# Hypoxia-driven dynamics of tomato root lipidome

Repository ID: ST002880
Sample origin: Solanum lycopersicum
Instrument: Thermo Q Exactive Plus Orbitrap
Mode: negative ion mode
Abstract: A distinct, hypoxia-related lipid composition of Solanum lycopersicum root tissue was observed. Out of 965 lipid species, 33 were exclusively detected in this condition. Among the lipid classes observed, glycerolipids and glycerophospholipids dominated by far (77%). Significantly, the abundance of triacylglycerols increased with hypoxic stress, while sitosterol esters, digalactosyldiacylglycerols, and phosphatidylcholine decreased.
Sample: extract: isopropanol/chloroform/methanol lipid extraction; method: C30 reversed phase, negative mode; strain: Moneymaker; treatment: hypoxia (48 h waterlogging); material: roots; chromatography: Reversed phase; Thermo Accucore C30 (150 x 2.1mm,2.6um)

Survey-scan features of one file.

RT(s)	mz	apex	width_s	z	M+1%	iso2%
1677	112.9801	2.4e5	23	-	-	-
1677	145.9257	5.6e4	11	-	-	-
1677	160.9784	5.4e4	42	-	-	-
1680	112.9460	2.1e5	20	-	-	-
1680	997.8084	1.2e5	6	1	64	-
1683	112.9973	5.7e4	13	-	-	-
1685	985.8087	1.2e5	6	1	64	-
1688	937.8598	2.2e5	5	1	70	23
1688	296.8932	6.1e4	88	-	-	-
1690	213.9102	3.1e5	149	-	-	-
1690	112.9450	1.9e5	16	-	-	-
1690	193.8788	6.1e4	25	-	-	-
1691	879.7453	2.9e5	7	1	53	-
1691	112.9804	2.1e5	39	-	-	-
1691	317.0059	1.6e5	145	1	18	-
1691	214.9088	1.0e5	147	-	-	-
1691	867.7810	8.8e4	7	1	57	-
1691	302.9539	6.9e4	94	-	-	-
1691	194.8775	6.0e4	59	-	-	-
1691	407.1689	5.4e4	71	-	-	-
1693	224.8799	2.2e5	30	-	-	-
1693	100.9245	1.2e5	52	-	-	-
1693	188.8871	9.5e4	42	-	-	-
1693	226.9628	6.8e4	72	-	-	-
1695	220.8771	3.7e5	42	-	-	-
1695	219.8783	3.6e5	65	-	-	-
1695	216.8792	2.9e5	65	-	-	-
1695	113.0234	2.2e5	19	-	-	-
1695	218.8775	2.1e5	42	-	-	-
1695	221.8784	2.0e5	66	-	-	-
1695	103.0386	1.9e5	225	-	-	-
1695	144.0267	1.3e5	23	-	-	-
1695	264.9345	1.0e5	16	-	-	-
1695	187.8881	1.0e5	68	-	-	-
1695	184.8890	9.0e4	70	-	-	-
1695	196.8783	8.5e4	34	-	-	-
1695	129.9745	8.0e4	26	-	-	-
1695	281.8982	6.5e4	74	1	22	-
1695	186.8873	6.4e4	67	-	-	-
1695	189.8883	6.2e4	67	-	-	-
1695	192.8897	5.7e4	30	-	-	-
1696	113.9249	1.7e5	112	-	-	-
1696	243.9530	1.3e5	85	-	-	-
1696	251.8852	5.7e4	81	-	-	-
1700	113.0224	1.8e5	12	-	-	-
1702	767.7289	2.5e5	7	1	59	16
1708	112.9454	2.0e5	18	-	-	-
1710	965.8906	2.1e5	6	1	77	21
1712	112.9907	5.5e4	137	-	-	-
1716	781.7446	2.5e5	6	1	48	15
1716	955.8126	5.8e4	6	1	64	-
1717	991.8706	6.3e4	5	1	52	-
1718	112.9805	2.1e5	39	-	-	-
1720	170.8324	1.8e5	78	-	-	-
1720	210.9159	1.6e5	146	-	-	-
1720	172.8293	8.0e4	89	-	-	-
1720	236.9208	6.6e4	98	-	-	-
1721	293.0493	1.7e5	19	-	-	-
1721	168.8353	1.2e5	55	-	-	-
1721	167.8333	7.6e4	19	-	-	-
1723	250.9647	6.8e4	91	-	-	-
1724	348.8858	1.2e5	87	-	-	-
1724	520.9103	5.8e4	72	-	-	-
1726	234.9237	1.8e5	109	-	-	-
1726	321.8698	7.6e4	128	-	-	-
1727	113.0229	2.3e5	14	-	-	-
1727	190.8586	1.9e5	68	-	-	-
1727	192.8559	1.2e5	45	-	-	-
1727	268.8757	9.8e4	123	-	-	-
1729	241.8563	3.0e5	82	-	-	-
1729	146.9648	2.6e5	23	-	-	-
1729	163.8393	2.5e5	11	-	-	-
1729	165.8364	2.3e5	17	-	-	-
1729	243.8534	2.1e5	78	-	-	-
1729	170.9433	1.3e5	23	-	-	-
1729	285.0317	9.8e4	289	-	-	-
1732	112.9802	2.3e5	37	-	-	-
1732	113.0239	1.6e5	5	-	-	-
1732	983.8439	8.2e4	6	1	71	-
1734	112.9458	2.0e5	16	-	-	-
1738	250.8472	5.8e4	123	-	-	-
1740	809.7763	8.4e4	8	1	67	-
1740	270.8702	5.8e4	79	-	-	-
1746	113.0228	2.5e5	12	-	-	-
1748	248.8493	1.1e5	145	-	-	-
1749	246.8524	8.1e4	136	-	-	-
1751	823.7916	2.6e5	5	1	55	-
1751	396.8911	5.5e4	92	-	-	-
1753	112.9806	2.2e5	40	-	-	-
1755	319.8728	2.4e5	134	-	-	-
1758	228.9055	3.7e5	193	-	-	-
1758	397.8889	8.4e4	147	-	-	-
1759	455.8478	7.2e4	102	-	-	-
1761	113.0219	1.2e5	14	-	-	-
1761	837.8068	1.1e5	5	-	-	-
1762	113.0230	2.3e5	35	-	-	-
1764	112.9802	2.1e5	26	-	-	-
1767	136.8904	2.4e5	181	-	-	-
1767	150.8885	8.6e4	34	-	-	-
1768	112.9464	1.7e5	21	-	-	-
1771	851.8229	3.3e5	7	1	64	-
1772	112.9451	1.9e5	10	-	-	-
1772	333.8560	1.1e5	95	-	-	-
1772	335.8562	7.9e4	84	-	-	-
1774	334.8548	1.1e5	118	-	-	-
1775	158.9899	9.5e4	78	-	-	-
1780	135.8936	1.2e5	77	-	-	-
1780	212.8455	7.9e4	31	-	-	-
1780	186.1128	6.9e4	1099	-	-	-
1781	113.0216	6.8e4	11	-	-	-
1782	112.9808	1.8e5	9	-	-	-
1783	112.9806	2.0e5	23	-	-	-
1783	338.8577	6.8e4	95	-	-	-
1784	196.8539	5.6e4	141	-	-	-
1786	150.8885	7.8e4	41	-	-	-
1788	112.9460	1.9e5	35	-	-	-
1789	336.8557	1.7e5	166	-	-	-
1789	330.8571	9.5e4	96	-	-	-
1789	332.8551	6.8e4	75	-	-	-
1790	177.8592	1.4e5	153	-	-	-
1790	879.8539	1.0e5	6	-	-	-
1790	258.8757	7.9e4	340	-	-	-
1790	194.8531	5.4e4	81	-	-	-
1792	180.8587	1.9e5	148	-	-	-
1798	112.9800	2.2e5	20	-	-	-
1798	175.9804	8.9e4	207	-	-	-
1800	113.0244	6.3e4	12	-	-	-
1805	212.8455	1.1e5	19	-	-	-
1805	211.8457	1.0e5	113	-	-	-
1807	112.9806	1.9e5	19	-	-	-
1807	178.8582	1.3e5	144	-	-	-
1808	214.8510	3.8e5	151	-	-	-
1808	113.0230	2.5e5	25	-	-	-
1808	179.8595	8.5e4	121	-	-	-
1812	112.9448	2.0e5	12	-	-	-
1812	216.8480	1.3e5	147	-	-	-
1813	112.9803	2.2e5	18	-	-	-
1813	121.0282	1.7e5	387	-	-	-
1813	213.8466	1.3e5	158	-	-	-
1813	182.8560	6.9e4	121	-	-	-
1814	211.8502	3.2e5	165	-	-	-
1814	174.8601	1.4e5	150	-	-	-
1816	182.8606	7.7e4	152	-	-	-
1821	214.8459	3.0e5	177	-	-	-
1823	179.8396	1.4e5	99	-	-	-
1823	137.0344	7.5e4	567	-	-	-
1824	239.7601	5.9e4	80	-	-	-
1825	113.0230	2.3e5	24	-	-	-
1827	112.9803	2.3e5	39	-	-	-
1829	181.8367	1.3e5	103	-	-	-
1831	176.8582	1.0e5	131	-	-	-
1834	137.0232	9.4e4	717	-	-	-
1836	112.9451	2.0e5	14	-	-	-
1836	299.9192	1.8e5	193	-	-	-
1837	241.7578	1.2e5	75	-	-	-
1838	193.8149	1.0e5	72	-	-	-
1840	165.0184	7.9e4	221	-	-	-
1841	243.7551	6.5e4	70	-	-	-
1844	160.8409	6.6e4	80	-	-	-
1849	113.0228	2.5e5	9	-	-	-
1849	321.8142	1.3e5	131	-	-	-
1850	194.0816	1.8e5	706	-	-	-
1855	277.8213	8.0e4	108	-	-	-
1856	134.8937	3.9e5	7	-	-	-
1858	112.9803	2.4e5	36	-	-	-
1858	138.0185	1.8e5	416	1	7	-
1858	121.0282	1.6e5	489	-	-	-
1858	114.9885	1.5e5	365	-	-	-
1858	162.8381	5.7e4	86	-	-	-
1859	122.0234	7.9e4	366	-	-	-
1859	143.0703	7.1e4	105	-	-	-
1859	119.9457	6.0e4	163	-	-	-
1862	227.9815	2.5e5	634	-	-	-
1862	113.0229	2.3e5	7	-	-	-
1864	319.8172	1.5e5	136	-	-	-
1869	275.8242	2.6e5	132	-	-	-
1869	273.8273	2.6e5	128	-	-	-
1869	256.8749	6.3e4	269	-	-	-
1870	134.8934	4.7e5	16	-	-	-
1871	113.0238	2.0e5	9	-	-	-
1871	367.9066	6.8e4	132	-	-	-
1872	139.0059	6.9e4	567	-	-	-
1873	112.9450	2.2e5	9	-	-	-
1873	232.9864	1.4e5	221	-	-	-
1873	255.8761	5.4e4	363	-	-	-
1876	113.0224	2.4e5	6	-	-	-
1879	134.8934	4.7e5	11	-	-	-
1879	288.8650	3.7e5	600	-	-	-
1879	112.9803	2.5e5	38	-	-	-
1879	292.8679	2.3e5	584	-	-	-
1879	286.8654	2.2e5	477	-	-	-
1885	113.0226	2.4e5	8	-	-	-
1886	252.8770	5.6e4	281	-	-	-
1887	289.8664	2.3e5	585	-	-	-
1892	127.0388	5.6e4	726	-	-	-
1896	112.9458	2.2e5	10	-	-	-
1899	284.8671	3.3e5	615	-	-	-
1900	287.8662	4.2e5	567	-	-	-
1902	228.9824	6.1e4	200	-	-	-
1903	212.8454	7.1e4	11	-	-	-
1905	112.9445	1.7e5	12	-	-	-
1906	134.8934	4.7e5	15	-	-	-
1908	113.0230	2.6e5	15	-	-	-
1910	205.8392	5.5e4	201	-	-	-
1911	112.9800	2.5e5	18	-	-	-
1911	158.9899	9.9e4	112	-	-	-
1913	119.1064	1.1e5	658	-	-	-
1917	112.9805	2.4e5	22	-	-	-
1920	134.8934	4.8e5	18	-	-	-
1920	112.9445	1.7e5	4	-	-	-
1923	100.9447	1.2e5	195	-	-	-
1930	112.9802	2.4e5	24	-	-	-
1932	103.0386	1.8e5	245	-	-	-
1932	138.0184	1.7e5	207	-	-	-
1934	112.9447	1.8e5	3	-	-	-
1936	112.9454	2.2e5	23	-	-	-
1938	113.0226	2.5e5	14	-	-	-
1942	368.9615	7.3e4	276	-	-	-
1943	112.9808	2.1e5	10	-	-	-
1946	134.8934	4.5e5	15	-	-	-
1946	112.9802	2.4e5	21	-	-	-
1946	112.9464	1.7e5	9	-	-	-
1953	113.0227	2.4e5	8	-	-	-
1955	150.8885	6.4e4	120	-	-	-
1958	212.8454	5.8e4	37	-	-	-
1960	112.9804	2.4e5	14	-	-	-
1967	112.9803	2.4e5	16	-	-	-
1969	134.8936	4.9e5	6	-	-	-
1971	112.9455	2.3e5	16	-	-	-
1972	113.0223	2.3e5	9	-	-	-
1974	112.9805	2.4e5	14	-	-	-
1979	150.8884	6.9e4	25	-	-	-
1980	112.9803	2.7e5	14	-	-	-
1980	112.9454	2.3e5	6	-	-	-
1982	112.9443	1.7e5	6	-	-	-
1983	113.0229	2.6e5	4	-	-	-
1987	112.9803	2.5e5	20	-	-	-
1987	112.9445	2.2e5	5	-	-	-
1994	113.0231	2.6e5	15	-	-	-
1998	112.9805	2.4e5	18	-	-	-
1998	112.9906	7.5e4	72	-	-	-
2000	300.0677	1.1e5	497	-	-	-
2000	134.8937	4.3e5	5	-	-	-
2002	134.8934	4.6e5	15	-	-	-
2002	112.9453	2.3e5	17	-	-	-
2003	112.9803	2.5e5	20	-	-	-
2006	113.0236	2.7e5	5	-	-	-
2009	113.0227	2.4e5	4	-	-	-
2012	114.9884	1.6e5	153	-	-	-
2014	188.8871	7.4e4	149	-	-	-
2014	112.9806	2.4e5	19	-	-	-
2016	113.0233	2.7e5	11	-	-	-
2022	112.9801	2.5e5	25	-	-	-
2025	113.0226	2.9e5	11	-	-	-
2026	112.9447	2.1e5	10	-	-	-
2032	112.9460	2.4e5	9	-	-	-
2037	134.8934	4.6e5	34	-	-	-
2037	113.0235	2.5e5	4	-	-	-
2039	112.9449	2.3e5	23	-	-	-
2042	112.9807	2.6e5	25	-	-	-
2047	113.0229	2.6e5	15	-	-	-
2052	113.0239	1.8e5	8	-	-	-
2055	112.9461	2.1e5	17	-	-	-
2056	112.9975	6.3e4	17	-	-	-
2056	112.9722	5.7e4	11	-	-	-
2058	112.9808	2.2e5	11	-	-	-
2058	114.9884	1.7e5	281	-	-	-
2060	112.9802	2.7e5	24	-	-	-
2065	134.8934	4.2e5	13	-	-	-
2069	103.0386	1.8e5	99	-	-	-
2071	112.9451	2.4e5	13	-	-	-
2078	112.9804	2.4e5	17	-	-	-
2078	112.9462	2.1e5	4	-	-	-
2078	112.9807	1.9e5	8	-	-	-
2080	113.0228	2.6e5	8	-	-	-
2081	117.9350	3.1e5	37	-	-	-
2083	112.9799	2.7e5	9	-	-	-
2083	103.0386	1.7e5	8	-	-	-
2085	150.8884	5.8e4	52	-	-	-
2086	112.9974	5.6e4	9	-	-	-
2092	113.0230	2.6e5	15	-	-	-
2094	112.9802	2.6e5	14	-	-	-
2095	134.8934	4.7e5	21	-	-	-
2095	103.0386	1.6e5	9	-	-	-
2097	112.9976	5.6e4	11	-	-	-
2100	188.8871	7.6e4	15	-	-	-
2103	112.9453	2.4e5	19	-	-	-
2105	112.9802	2.6e5	40	-	-	-
2108	112.9725	5.8e4	8	-	-	-
2108	112.9973	5.7e4	12	-	-	-
2109	113.0219	1.5e5	10	-	-	-
2111	112.9809	2.5e5	20	-	-	-
2112	113.0233	2.4e5	6	-	-	-
2113	150.8885	5.8e4	51	-	-	-
2115	134.8934	4.5e5	22	-	-	-
2117	112.9894	2.0e5	16	-	-	-
2117	113.0238	1.8e5	3	-	-	-
2119	113.0225	2.3e5	9	-	-	-
2126	103.0386	1.9e5	80	-	-	-
2127	112.9808	2.3e5	7	-	-	-
2128	112.9460	2.2e5	8	-	-	-
2130	112.9802	2.4e5	21	-	-	-
2131	162.0186	1.1e5	563	-	-	-
2134	113.0228	2.7e5	13	-	-	-
2135	188.8871	7.5e4	46	-	-	-
2137	117.9350	3.2e5	152	-	-	-
2139	112.9803	2.7e5	14	-	-	-
2140	113.0229	2.9e5	8	-	-	-
2143	113.0220	1.5e5	4	-	-	-
2144	134.8934	4.1e5	24	-	-	-
2146	112.9804	2.6e5	20	-	-	-
2146	150.8884	5.4e4	7	-	-	-
2148	113.0238	2.0e5	9	-	-	-
2150	112.9461	2.2e5	13	-	-	-
2150	188.8871	8.4e4	3	-	-	-
2152	113.0227	2.5e5	6	-	-	-
2155	112.9805	2.4e5	15	-	-	-
2155	134.8934	4.1e5	7	-	-	-
2155	112.9447	2.2e5	7	-	-	-
2156	112.9724	5.6e4	30	-	-	-
2157	113.0230	2.5e5	4	-	-	-
2159	113.0237	2.1e5	7	-	-	-
2162	150.8885	5.9e4	16	-	-	-
2164	113.0216	6.2e4	7	-	-	-
2164	112.9959	5.6e4	12	-	-	-
2171	134.8934	4.0e5	16	-	-	-
2171	138.0184	1.9e5	193	-	-	-
2174	113.0228	2.8e5	17	-	-	-
2177	112.9802	2.8e5	40	-	-	-
2177	112.9460	2.2e5	5	-	-	-
2178	113.0235	2.3e5	6	-	-	-
2179	112.9883	2.8e5	683	-	-	-
2181	112.9966	5.5e4	15	-	-	-
2182	113.0228	2.6e5	12	-	-	-
2183	129.0181	9.8e4	1053	-	-	-
2185	215.0093	7.0e4	766	-	-	-
2189	112.9450	2.3e5	7	-	-	-
2192	113.0234	2.6e5	5	-	-	-
2192	112.9719	5.9e4	17	-	-	-
2193	112.9457	2.1e5	9	-	-	-
2195	134.8935	3.7e5	4	-	-	-
2196	113.0225	2.4e5	5	-	-	-
2196	150.8885	5.6e4	52	-	-	-
2198	112.9804	2.4e5	20	-	-	-
2200	112.9808	2.3e5	9	-	-	-
2201	103.0386	1.6e5	50	-	-	-
2201	112.9464	1.6e5	12	-	-	-
2202	113.0229	2.5e5	7	-	-	-
2204	112.9800	2.6e5	9	-	-	-
2204	112.9452	2.3e5	7	-	-	-
2209	158.8921	5.5e4	26	-	-	-
2215	113.0229	2.8e5	6	-	-	-
2216	134.8934	4.1e5	14	-	-	-
2216	112.9804	2.8e5	15	-	-	-
2217	112.9875	2.0e5	169	-	-	-
2220	348.8858	6.5e4	340	-	-	-
2221	113.0239	1.7e5	10	-	-	-
2225	112.9802	2.7e5	18	-	-	-
2226	188.8871	8.9e4	117	-	-	-
2226	112.9446	2.1e5	7	-	-	-
2226	150.8885	5.8e4	55	-	-	-
2227	158.8920	5.7e4	4	-	-	-
2230	112.9720	5.7e4	18	-	-	-
2231	112.9803	2.7e5	11	-	-	-
2231	112.9455	2.2e5	10	-	-	-
2232	113.0221	1.6e5	4	-	-	-
2238	113.0228	2.6e5	11	-	-	-
2240	112.9803	2.9e5	20	-	-	-
2240	113.0217	1.0e5	4	-	-	-
2241	112.9452	2.5e5	6	-	-	-
2241	112.9726	5.6e4	9	-	-	-
2248	134.8937	3.6e5	4	-	-	-
2248	112.9457	2.3e5	6	-	-	-
2251	112.9802	2.5e5	16	-	-	-
2255	112.9450	2.3e5	11	-	-	-
2261	112.9805	2.8e5	23	-	-	-
2269	112.9453	2.5e5	16	-	-	-
2269	112.9726	5.8e4	7	-	-	-
2270	112.9804	2.7e5	13	-	-	-
2270	134.8934	4.2e5	13	-	-	-
2271	113.0228	2.7e5	27	-	-	-
2277	112.9802	2.7e5	17	-	-	-
2277	160.8916	1.2e5	284	-	-	-
2281	158.8920	6.0e4	15	-	-	-
2284	112.9446	2.1e5	9	-	-	-
2285	158.9899	1.0e5	369	-	-	-
2286	112.9802	2.6e5	17	-	-	-
2286	100.9447	1.3e5	345	-	-	-
2289	520.9100	2.1e5	263	-	-	-
2293	134.8937	4.0e5	4	-	-	-
2296	113.0229	2.7e5	16	-	-	-
2297	112.9465	1.8e5	7	-	-	-
2298	112.9803	2.5e5	10	-	-	-
2298	112.9447	2.1e5	3	-	-	-
2299	113.0224	2.3e5	3	-	-	-
2300	112.9800	2.6e5	4	-	-	-
2301	112.9457	2.2e5	6	-	-	-
2302	234.9292	4.9e5	9	-	-	-
2302	230.9313	4.2e5	8	-	-	-
2302	238.9320	3.0e5	10	-	-	-
